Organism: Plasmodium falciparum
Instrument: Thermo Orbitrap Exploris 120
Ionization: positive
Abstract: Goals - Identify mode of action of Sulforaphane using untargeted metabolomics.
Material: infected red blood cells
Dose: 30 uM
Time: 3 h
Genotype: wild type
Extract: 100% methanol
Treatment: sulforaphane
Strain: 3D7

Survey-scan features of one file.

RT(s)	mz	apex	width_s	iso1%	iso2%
1037	171.113	2.5e6	14	9	-
1042	227.175	1.7e7	13	-	-
1047	227.175	2.1e7	5	-	-
1050	212.095	1.0e8	81	8	4
1054	90.091	8.5e6	21	4	-
1067	349.265	4.1e6	12	36	-
1068	279.159	4.6e6	7	16	-
1068	339.264	3.9e6	7	-	-
1069	276.196	2.0e7	10	18	-
1069	278.211	2.7e6	10	21	-
1070	75.502	6.1e6	5	-	-
1070	497.337	3.9e6	16	33	8
1073	498.402	1.3e7	29	28	-
1073	75.613	4.9e6	5	-	-
1074	272.233	3.7e6	15	-	-
1074	393.311	3.6e6	24	40	-
1074	209.165	3.0e6	23	16	-
1075	228.179	2.9e7	38	-	-
1075	215.175	2.6e6	28	-	-
1076	75.502	1.7e7	6	-	-
1079	227.175	2.3e8	38	-	-
1079	340.259	1.9e8	26	40	-
1081	725.573	3.6e6	30	24	-
1083	75.502	3.0e7	6	-	-
1084	724.570	8.9e6	30	-	-
1084	203.086	2.9e6	26	-	-
1085	680.499	5.0e6	19	-	-
1085	75.725	2.4e6	10	-	-
1087	453.845	1.5e7	34	-	-
1087	453.327	7.9e6	21	-	-
1087	679.481	5.5e6	20	-	-
1087	698.544	3.6e6	19	-	-
1090	679.511	8.0e8	24	43	9
1090	401.265	6.2e7	22	21	3
1090	75.502	3.8e7	13	-	-
1090	696.538	3.2e7	23	43	-
1090	75.613	1.6e7	19	-	-
1090	627.433	5.3e6	21	-	-
1090	462.349	3.5e6	21	23	-
1090	75.725	2.9e6	13	-	-
